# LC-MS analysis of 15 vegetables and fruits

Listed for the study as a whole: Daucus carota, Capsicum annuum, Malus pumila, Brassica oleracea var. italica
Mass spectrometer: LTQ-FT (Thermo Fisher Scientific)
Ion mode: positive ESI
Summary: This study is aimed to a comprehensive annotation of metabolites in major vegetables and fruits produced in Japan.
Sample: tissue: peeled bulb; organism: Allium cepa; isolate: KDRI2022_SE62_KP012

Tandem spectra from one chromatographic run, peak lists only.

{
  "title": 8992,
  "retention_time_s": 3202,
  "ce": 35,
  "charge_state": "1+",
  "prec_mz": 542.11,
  "mz": [412.98, 219.11, 467.13, 234.99, 510.09, 251.05, 348.11],
  "abundance": [1000, 316, 215, 140, 73, 53, 51]
}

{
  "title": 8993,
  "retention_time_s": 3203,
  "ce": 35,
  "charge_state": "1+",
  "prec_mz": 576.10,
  "mz": [557.94, 446.02],
  "abundance": [1000, 44]
}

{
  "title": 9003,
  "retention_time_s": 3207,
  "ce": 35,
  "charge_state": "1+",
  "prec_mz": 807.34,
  "mz": [775.24, 613.24, 645.15, 684.16],
  "abundance": [1000, 292, 152, 50]
}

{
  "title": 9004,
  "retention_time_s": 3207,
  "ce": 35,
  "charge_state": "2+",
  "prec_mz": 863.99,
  "mz": [1344.60, 806.30, 797.34, 1118.29, 609.41, 1047.31, 1231.48, 701.14, 1611.76, 383.09, 837.35, 890.35, 1003.25, 700.51],
  "abundance": [1000, 923, 464, 412, 312, 294, 213, 194, 166, 132, 129, 118, 110, 105]
}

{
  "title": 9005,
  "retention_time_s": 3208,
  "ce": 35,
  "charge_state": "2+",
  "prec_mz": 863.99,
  "mz": [806.27, 1344.48, 1118.53, 797.27, 609.31, 383.25, 1047.45, 1611.57, 680.37, 1345.58, 890.48, 837.47, 1231.50, 797.96],
  "abundance": [1000, 998, 703, 503, 490, 329, 283, 217, 170, 132, 121, 119, 93, 92]
}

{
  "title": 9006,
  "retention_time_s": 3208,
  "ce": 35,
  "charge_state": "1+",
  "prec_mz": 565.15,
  "mz": [303.05, 547.04, 345.16, 529.18],
  "abundance": [1000, 123, 44, 43]
}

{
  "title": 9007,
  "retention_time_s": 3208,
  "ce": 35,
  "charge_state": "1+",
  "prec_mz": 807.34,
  "mz": [776.23, 775.24, 613.18, 614.30, 646.30, 645.23, 684.29],
  "abundance": [1000, 720, 243, 210, 123, 119, 49]
}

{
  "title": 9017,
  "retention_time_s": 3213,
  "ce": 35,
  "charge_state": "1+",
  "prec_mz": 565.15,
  "mz": [303.05, 547.00, 345.05],
  "abundance": [1000, 108, 46]
}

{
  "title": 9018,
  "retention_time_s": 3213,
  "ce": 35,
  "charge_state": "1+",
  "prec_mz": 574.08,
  "mz": [555.99, 443.99, 427.08, 445.01, 314.96, 499.14, 249.00, 412.01, 281.03, 266.87, 308.01, 386.12, 379.97, 251.03],
  "abundance": [1000, 528, 431, 253, 191, 144, 124, 96, 80, 63, 59, 50, 42, 40]
}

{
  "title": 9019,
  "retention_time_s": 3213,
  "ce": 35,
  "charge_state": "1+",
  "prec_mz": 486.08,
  "mz": [357.01, 250.98, 219.10, 283.04, 410.91, 305.05, 412.07, 348.13],
  "abundance": [1000, 339, 227, 190, 160, 92, 75, 66]
}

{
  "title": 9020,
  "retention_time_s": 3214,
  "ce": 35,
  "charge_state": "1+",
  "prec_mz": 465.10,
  "mz": [303.07],
  "abundance": [1000]
}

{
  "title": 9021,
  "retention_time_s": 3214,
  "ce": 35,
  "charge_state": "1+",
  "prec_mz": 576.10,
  "mz": [559.05, 557.96, 446.89, 382.27, 428.91, 446.17],
  "abundance": [1000, 304, 73, 65, 60, 54]
}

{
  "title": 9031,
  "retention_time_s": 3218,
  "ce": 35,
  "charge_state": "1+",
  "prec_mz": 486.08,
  "mz": [356.89, 219.01, 348.06, 410.89, 282.99, 251.06, 201.97, 178.92, 308.04, 413.06, 468.05],
  "abundance": [1000, 851, 215, 170, 132, 129, 87, 86, 77, 71, 41]
}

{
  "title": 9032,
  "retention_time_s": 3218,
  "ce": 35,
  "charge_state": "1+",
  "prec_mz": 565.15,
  "mz": [303.06, 547.14, 345.14, 529.09],
  "abundance": [1000, 100, 53, 43]
}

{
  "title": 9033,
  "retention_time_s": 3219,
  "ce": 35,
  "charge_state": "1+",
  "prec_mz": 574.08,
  "mz": [556.01, 444.03, 427.06, 444.97, 314.89, 499.08, 280.99, 412.13, 386.16, 249.07, 283.01, 266.85, 426.40, 308.08],
  "abundance": [1000, 538, 472, 298, 229, 160, 124, 92, 91, 89, 53, 46, 45, 43]
}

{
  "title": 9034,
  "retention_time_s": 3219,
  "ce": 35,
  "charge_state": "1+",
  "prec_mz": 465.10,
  "mz": [303.02],
  "abundance": [1000]
}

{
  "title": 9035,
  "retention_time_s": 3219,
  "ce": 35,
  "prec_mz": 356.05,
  "mz": [234.88, 161.90, 144.95, 337.16, 128.83, 338.22, 194.01],
  "abundance": [1000, 903, 193, 128, 90, 85, 76]
}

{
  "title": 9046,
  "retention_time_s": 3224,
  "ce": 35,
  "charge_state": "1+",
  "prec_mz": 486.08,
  "mz": [219.01, 356.87, 348.10, 411.01, 178.96, 282.95, 201.96, 308.05, 413.06, 161.91],
  "abundance": [1000, 694, 252, 140, 107, 85, 80, 72, 61, 46]
}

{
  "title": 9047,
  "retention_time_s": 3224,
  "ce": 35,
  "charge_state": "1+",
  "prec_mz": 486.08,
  "mz": [219.01, 357.96, 220.00, 356.86, 349.21, 348.06, 411.98, 178.95, 410.99, 201.98, 283.03, 161.94, 309.14, 308.09],
  "abundance": [1000, 690, 638, 551, 260, 192, 165, 118, 103, 78, 76, 72, 71, 71]
}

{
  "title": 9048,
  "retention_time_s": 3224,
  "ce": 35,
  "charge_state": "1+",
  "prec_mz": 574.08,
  "mz": [556.06, 427.04, 444.00, 445.03, 315.00, 281.08, 249.09, 499.17, 412.06, 339.06, 386.23, 308.08, 266.82],
  "abundance": [1000, 423, 418, 281, 198, 124, 121, 114, 113, 59, 56, 54, 46]
}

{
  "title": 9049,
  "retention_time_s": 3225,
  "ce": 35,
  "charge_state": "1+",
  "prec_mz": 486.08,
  "mz": [219.00, 358.93, 220.97, 348.09, 358.22, 412.84, 220.03, 350.17, 202.04, 357.04, 161.96, 284.95, 179.01, 415.07],
  "abundance": [1000, 789, 403, 283, 282, 182, 138, 134, 95, 80, 77, 76, 72, 71]
}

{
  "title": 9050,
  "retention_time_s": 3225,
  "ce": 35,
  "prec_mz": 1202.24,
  "mz": [1101.45, 1188.41, 837.19, 1003.28, 1093.35, 798.01, 832.93, 636.55, 613.07, 524.93, 1066.71, 1132.67, 1189.79, 988.97],
  "abundance": [1000, 466, 396, 319, 297, 231, 231, 226, 198, 197, 195, 144, 137, 132]
}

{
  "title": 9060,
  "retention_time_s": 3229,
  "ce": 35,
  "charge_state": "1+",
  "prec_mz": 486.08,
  "mz": [219.05, 357.95, 220.08, 356.91, 349.08, 348.13, 414.05, 411.41, 178.95, 412.05, 309.07, 308.07, 203.00, 282.93],
  "abundance": [1000, 775, 607, 543, 283, 163, 121, 106, 104, 101, 86, 80, 71, 66]
}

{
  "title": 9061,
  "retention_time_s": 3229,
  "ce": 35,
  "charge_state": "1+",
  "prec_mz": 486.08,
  "mz": [219.01, 359.00, 221.08, 358.28, 412.85, 348.07, 350.08, 219.98, 178.93, 357.03, 285.00, 202.11, 308.07, 415.16],
  "abundance": [1000, 833, 393, 218, 215, 202, 126, 118, 113, 99, 97, 90, 69, 64]
}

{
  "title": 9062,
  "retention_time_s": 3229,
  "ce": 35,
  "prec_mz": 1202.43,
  "mz": [1184.04, 1184.98, 403.53, 1077.40, 1101.28, 1138.18, 1045.19, 1041.91, 1183.40, 1110.44, 1174.03, 1153.14, 669.29, 892.64],
  "abundance": [1000, 805, 623, 578, 563, 530, 442, 440, 429, 415, 393, 313, 310, 252]
}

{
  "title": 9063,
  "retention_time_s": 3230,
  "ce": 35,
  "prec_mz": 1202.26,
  "mz": [878.96, 1130.41, 1181.85, 549.29, 1047.59, 696.21, 648.28, 996.19, 1093.61, 787.99, 609.51, 1006.71, 1102.24, 1115.17],
  "abundance": [1000, 573, 491, 397, 327, 301, 281, 268, 220, 188, 177, 177, 177, 147]
}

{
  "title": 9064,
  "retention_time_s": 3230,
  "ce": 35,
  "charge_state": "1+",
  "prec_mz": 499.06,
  "mz": [409.05, 284.96, 194.85, 481.26, 480.45],
  "abundance": [1000, 103, 60, 55, 40]
}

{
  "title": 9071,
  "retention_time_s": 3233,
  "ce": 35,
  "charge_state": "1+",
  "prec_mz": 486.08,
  "mz": [219.04, 357.88, 220.05, 356.90, 349.14, 348.29, 411.97, 178.98, 282.97, 202.01, 308.07, 414.16, 411.11, 283.94],
  "abundance": [1000, 950, 679, 414, 340, 243, 241, 170, 115, 101, 89, 85, 72, 68]
}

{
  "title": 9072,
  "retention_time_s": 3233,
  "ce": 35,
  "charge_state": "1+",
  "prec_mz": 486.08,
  "mz": [219.09, 358.91, 221.06, 348.10, 413.07, 358.12, 350.16, 220.07, 179.01, 415.03, 180.96, 202.00, 308.16, 284.98],
  "abundance": [1000, 872, 322, 288, 177, 171, 138, 100, 95, 80, 74, 68, 67, 66]
}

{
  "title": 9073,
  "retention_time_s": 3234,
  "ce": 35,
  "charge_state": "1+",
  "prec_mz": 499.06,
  "mz": [409.04, 194.89, 284.80, 214.91, 481.28],
  "abundance": [1000, 150, 59, 52, 41]
}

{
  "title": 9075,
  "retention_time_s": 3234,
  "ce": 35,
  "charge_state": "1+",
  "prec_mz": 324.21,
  "mz": [268.15],
  "abundance": [1000]
}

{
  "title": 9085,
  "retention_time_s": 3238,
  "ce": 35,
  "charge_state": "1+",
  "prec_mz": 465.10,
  "mz": [303.06],
  "abundance": [1000]
}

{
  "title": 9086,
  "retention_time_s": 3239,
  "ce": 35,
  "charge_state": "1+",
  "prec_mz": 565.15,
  "mz": [303.05, 547.02, 345.11, 529.10],
  "abundance": [1000, 129, 49, 43]
}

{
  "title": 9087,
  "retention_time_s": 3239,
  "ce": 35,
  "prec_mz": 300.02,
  "mz": [161.95, 225.89, 193.93, 144.94, 178.92, 121.89, 281.10, 282.14],
  "abundance": [1000, 253, 89, 74, 67, 56, 45, 41]
}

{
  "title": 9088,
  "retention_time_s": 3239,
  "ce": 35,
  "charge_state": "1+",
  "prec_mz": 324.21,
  "mz": [268.12],
  "abundance": [1000]
}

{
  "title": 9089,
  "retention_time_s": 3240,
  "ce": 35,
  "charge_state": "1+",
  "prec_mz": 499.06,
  "mz": [409.04, 214.97, 195.04, 285.02, 197.03, 481.25],
  "abundance": [1000, 133, 60, 52, 49, 46]
}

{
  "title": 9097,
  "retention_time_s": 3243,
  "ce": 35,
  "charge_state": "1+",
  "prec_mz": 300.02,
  "mz": [161.89, 225.87, 194.02, 144.87, 121.93, 178.99],
  "abundance": [1000, 240, 100, 68, 61, 60]
}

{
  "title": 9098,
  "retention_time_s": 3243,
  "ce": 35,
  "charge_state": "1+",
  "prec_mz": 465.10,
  "mz": [303.05],
  "abundance": [1000]
}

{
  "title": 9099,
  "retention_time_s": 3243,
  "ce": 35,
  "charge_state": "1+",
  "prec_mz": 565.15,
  "mz": [303.08, 547.14],
  "abundance": [1000, 92]
}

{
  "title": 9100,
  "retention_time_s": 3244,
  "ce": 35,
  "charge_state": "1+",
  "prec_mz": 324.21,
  "mz": [268.11],
  "abundance": [1000]
}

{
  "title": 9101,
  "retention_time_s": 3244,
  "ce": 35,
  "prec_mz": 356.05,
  "mz": [234.91, 161.98, 144.90, 337.16, 338.26, 128.96, 194.01],
  "abundance": [1000, 935, 187, 132, 91, 80, 70]
}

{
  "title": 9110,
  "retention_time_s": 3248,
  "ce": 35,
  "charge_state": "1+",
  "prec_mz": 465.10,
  "mz": [303.05],
  "abundance": [1000]
}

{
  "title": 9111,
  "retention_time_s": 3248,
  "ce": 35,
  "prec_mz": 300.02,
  "mz": [161.94, 226.00, 194.04, 178.98, 144.94, 282.12, 281.22, 121.86],
  "abundance": [1000, 230, 113, 89, 86, 67, 62, 49]
}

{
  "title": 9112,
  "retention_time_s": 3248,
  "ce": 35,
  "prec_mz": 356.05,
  "mz": [161.92, 234.89, 337.25, 144.96, 193.91, 128.95, 338.35, 314.61],
  "abundance": [1000, 930, 213, 185, 126, 116, 67, 63]
}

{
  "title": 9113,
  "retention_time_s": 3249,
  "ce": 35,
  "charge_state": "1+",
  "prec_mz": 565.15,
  "mz": [303.13, 547.07, 345.14, 529.15],
  "abundance": [1000, 85, 59, 51]
}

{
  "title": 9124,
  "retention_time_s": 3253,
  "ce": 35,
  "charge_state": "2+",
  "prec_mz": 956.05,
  "mz": [1344.52, 1302.38, 1064.85, 1611.35, 1047.40, 567.32, 1227.10, 1024.50, 609.35, 1415.62, 864.45, 938.06, 818.96, 939.85],
  "abundance": [1000, 692, 448, 434, 363, 330, 305, 295, 194, 142, 122, 108, 94, 91]
}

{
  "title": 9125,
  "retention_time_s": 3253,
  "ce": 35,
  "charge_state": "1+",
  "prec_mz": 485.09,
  "mz": [355.89, 234.93, 162.00, 291.09, 468.10, 467.20, 248.99, 144.96, 250.00, 251.11],
  "abundance": [1000, 354, 341, 273, 117, 110, 104, 91, 77, 41]
}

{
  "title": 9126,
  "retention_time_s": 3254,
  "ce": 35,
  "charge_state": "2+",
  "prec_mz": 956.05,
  "mz": [1059.81, 1115.42, 1237.03, 898.34, 1584.27, 567.31, 1031.99, 953.84, 937.72, 867.72, 609.38, 1682.77, 864.47, 820.87],
  "abundance": [1000, 850, 845, 647, 482, 362, 286, 203, 200, 187, 177, 155, 154, 100]
}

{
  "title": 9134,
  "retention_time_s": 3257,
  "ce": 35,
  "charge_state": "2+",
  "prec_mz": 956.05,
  "mz": [1344.64, 1047.41, 1302.55, 1611.73, 567.31, 609.32, 864.51, 911.40, 300.21, 1074.52, 837.40, 1415.55, 938.04, 1184.28],
  "abundance": [1000, 525, 511, 408, 385, 279, 261, 211, 173, 119, 113, 102, 79, 75]
}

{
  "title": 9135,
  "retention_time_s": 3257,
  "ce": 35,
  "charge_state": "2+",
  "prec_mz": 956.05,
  "mz": [1344.89, 1302.80, 841.97, 1415.86, 1529.36, 805.93, 1611.64, 1074.47, 806.88, 599.39, 418.31, 794.88, 609.12, 413.49],
  "abundance": [1000, 959, 868, 848, 730, 711, 706, 396, 378, 323, 271, 252, 216, 180]
}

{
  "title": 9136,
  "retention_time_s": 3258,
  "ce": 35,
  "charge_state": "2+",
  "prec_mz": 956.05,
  "mz": [1345.61, 1344.53, 1612.35, 567.38, 609.33, 1303.72, 1302.90, 568.34, 864.25, 1302.22, 1048.40, 838.46, 923.61, 1047.36],
  "abundance": [1000, 649, 598, 530, 368, 288, 252, 181, 153, 152, 149, 127, 126, 100]
}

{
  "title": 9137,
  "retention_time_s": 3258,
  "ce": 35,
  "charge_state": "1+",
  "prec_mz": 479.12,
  "mz": [317.16, 460.57],
  "abundance": [1000, 66]
}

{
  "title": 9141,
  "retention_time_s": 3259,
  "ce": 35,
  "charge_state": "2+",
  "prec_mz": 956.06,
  "mz": [1344.50, 1302.59, 1611.68, 567.39, 864.33, 609.26, 1047.31, 912.02, 837.41, 911.08, 1012.49, 1415.67, 1074.55, 300.12],
  "abundance": [1000, 537, 470, 431, 283, 259, 229, 112, 110, 108, 91, 79, 77, 74]
}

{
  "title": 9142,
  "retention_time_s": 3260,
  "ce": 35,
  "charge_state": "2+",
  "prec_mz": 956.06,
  "mz": [864.69, 922.58, 911.12, 896.27, 1326.64, 904.39, 865.78, 952.78, 1740.36, 919.93, 812.90, 1336.66, 956.33, 1138.88],
  "abundance": [1000, 479, 456, 390, 344, 318, 292, 284, 275, 252, 216, 200, 121, 85]
}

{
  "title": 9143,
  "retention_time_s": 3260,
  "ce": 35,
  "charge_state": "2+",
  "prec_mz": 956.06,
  "mz": [1345.53, 567.29, 1302.80, 1344.56, 1048.37, 1303.79, 864.28, 610.29, 568.23, 911.77, 1612.86, 1076.66, 837.23, 1065.33],
  "abundance": [1000, 762, 651, 568, 545, 417, 353, 329, 326, 311, 309, 241, 238, 237]
}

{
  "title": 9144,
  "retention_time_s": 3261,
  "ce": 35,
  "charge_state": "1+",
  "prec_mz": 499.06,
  "mz": [408.98, 215.01, 285.01, 194.92, 488.11, 481.21, 438.82, 152.96, 197.02, 451.19],
  "abundance": [1000, 359, 295, 120, 109, 75, 74, 53, 50, 45]
}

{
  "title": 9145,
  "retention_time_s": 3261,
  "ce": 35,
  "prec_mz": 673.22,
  "mz": [655.94, 631.85, 640.95, 569.97, 627.29, 585.89, 636.43, 644.61, 527.30, 226.10, 653.37, 323.50, 576.61, 394.21],
  "abundance": [1000, 851, 600, 521, 515, 500, 369, 231, 229, 221, 220, 200, 179, 167]
}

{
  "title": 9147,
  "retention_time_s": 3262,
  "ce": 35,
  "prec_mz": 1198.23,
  "mz": [1125.11, 1161.78, 1093.41, 861.13, 1046.96, 1135.62, 1046.06, 779.24, 1116.79, 651.47, 1170.87, 736.22, 787.94],
  "abundance": [1000, 261, 250, 206, 198, 172, 144, 108, 81, 77, 73, 65, 55]
}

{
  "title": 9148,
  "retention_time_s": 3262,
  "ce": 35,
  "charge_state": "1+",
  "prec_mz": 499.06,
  "mz": [408.98, 284.99, 214.96, 194.97, 481.09, 176.78, 152.96, 196.89, 353.07],
  "abundance": [1000, 432, 375, 169, 129, 70, 68, 47, 44]
}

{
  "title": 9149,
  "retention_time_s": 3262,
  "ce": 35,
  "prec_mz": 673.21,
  "mz": [626.97, 620.76, 583.99, 439.37, 661.34, 655.16, 591.01, 612.20, 443.26, 616.10, 641.01, 653.72, 568.87, 511.07],
  "abundance": [1000, 779, 773, 751, 694, 656, 450, 440, 419, 418, 416, 345, 241, 177]
}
